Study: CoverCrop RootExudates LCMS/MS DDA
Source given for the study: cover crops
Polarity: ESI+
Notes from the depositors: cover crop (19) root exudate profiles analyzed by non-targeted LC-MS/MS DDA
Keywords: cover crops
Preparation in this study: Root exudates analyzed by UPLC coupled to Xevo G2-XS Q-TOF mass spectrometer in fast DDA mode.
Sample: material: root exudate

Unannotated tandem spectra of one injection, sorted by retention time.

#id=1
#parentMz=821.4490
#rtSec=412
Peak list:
87.1001(2)|295.1387(5)
307.0556(2)|330.1542(2)
343.1182(2)|354.1108(2)
355.2062(4)|420.7287(2)
450.2134(2)|475.0860(2)
484.2116(6)|577.9835(2)
594.1836(2)|595.7191(2)
602.4201(2)|602.7491(2)
688.8674(2)|709.6419(3)
724.9831(2)|727.7284(2)
738.0513(2)|743.7340(2)
770.6129(3)|776.4635(2)
782.2087(2)|805.4899(6)
806.5055(2)|821.4570(100)
END

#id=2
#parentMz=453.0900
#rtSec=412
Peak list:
149.0233(43)|150.0260(5)
171.0053(16)|171.0159(3)
189.0556(5)|207.0652(92)
208.0710(11)|229.0477(100)
230.0491(4)|265.1073(57)
266.1147(6)
END

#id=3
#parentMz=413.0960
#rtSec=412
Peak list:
121.0295(3)|149.0234(62)
150.0275(4)|189.0548(44)
190.0587(3)|207.0652(15)
297.0396(100)|298.0433(14)
355.0809(31)|356.0869(5)
END

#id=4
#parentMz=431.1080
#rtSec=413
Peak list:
121.0290(2)|149.0233(100)
150.0273(5)|189.0546(19)
207.0651(89)|208.0688(7)
265.1067(20)|266.1105(3)
297.0386(32)|298.0440(3)
355.0812(18)|356.0833(2)
413.1266(2)
END

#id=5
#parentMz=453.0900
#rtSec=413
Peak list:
149.0241(45)|171.0043(11)
189.0536(2)|207.0650(100)
208.0707(10)|229.0472(93)
230.0508(7)|265.1082(69)
266.1106(6)
END

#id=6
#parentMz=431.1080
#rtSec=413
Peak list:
121.0305(2)|149.0234(100)
150.0265(4)|189.0551(16)
207.0654(85)|208.0706(8)
265.1077(21)|266.1105(2)
297.0401(32)|298.0435(4)
355.0819(18)|413.1230(2)
END

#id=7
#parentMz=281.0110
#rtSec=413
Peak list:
90.9678(10)|148.0217(17)
149.0295(19)|159.0557(3)
173.0190(5)|233.9935(10)
234.9989(3)|249.0148(100)
250.0205(14)
END

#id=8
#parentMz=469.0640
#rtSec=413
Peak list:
96.0816(24)|115.0970(20)
126.1282(15)|139.9095(15)
149.0239(19)|178.0151(19)
182.1507(21)|183.1465(15)
185.1715(24)|194.1289(35)
199.0858(20)|207.0639(16)
207.0745(100)|224.0615(20)
225.0852(24)|228.1620(21)
266.2149(32)|275.7234(24)
288.1263(24)|290.1360(37)
341.2874(20)|343.3046(16)
350.2362(17)|373.1754(17)
391.2937(35)|393.1331(24)
428.1690(23)|438.1292(21)
END

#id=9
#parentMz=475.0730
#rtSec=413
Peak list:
114.0946(12)|127.0129(5)
163.0816(6)|171.0043(9)
184.1725(6)|196.1670(8)
207.0602(6)|207.0715(6)
211.0009(22)|228.1574(7)
229.0501(77)|251.0255(15)
251.0365(9)|264.1336(7)
265.1078(34)|269.0413(30)
270.0552(4)|279.2209(5)
281.2021(5)|329.2019(5)
349.2967(4)|359.0114(18)
359.0249(10)|373.0696(12)
384.6867(5)|417.0573(100)
418.0540(23)|432.2873(5)
END

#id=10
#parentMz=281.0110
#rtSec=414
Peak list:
90.9679(12)|148.0225(16)
149.0297(18)|173.0182(4)
233.9916(9)|234.9982(3)
249.0151(100)|250.0189(14)
END

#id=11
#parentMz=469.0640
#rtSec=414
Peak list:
140.0674(42)|144.0424(33)
144.0501(33)|149.0151(35)
149.0289(74)|171.0092(26)
184.1758(26)|207.0631(51)
220.1888(100)|225.1144(28)
245.0424(45)|245.0520(32)
260.1288(26)|263.1257(29)
304.7580(28)|319.1856(55)
337.1193(57)|341.2428(32)
353.0023(38)|358.2440(47)
370.2068(28)|422.0632(37)
429.2258(39)|435.2679(27)
435.3478(32)|442.2180(39)
447.5361(57)|452.2809(31)
END

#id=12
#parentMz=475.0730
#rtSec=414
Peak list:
141.0919(8)|207.0693(24)
210.1495(13)|229.0486(86)
234.0271(7)|251.0272(39)
252.0318(9)|262.2198(9)
265.1041(24)|268.2142(26)
269.0413(12)|270.0453(8)
290.2323(7)|290.2450(9)
290.7514(7)|304.7606(8)
309.2556(8)|317.1333(8)
322.0881(9)|359.0132(12)
359.0283(28)|373.0657(7)
408.1957(10)|414.3558(9)
417.0559(100)|417.0745(19)
418.0522(21)|439.1061(8)
END
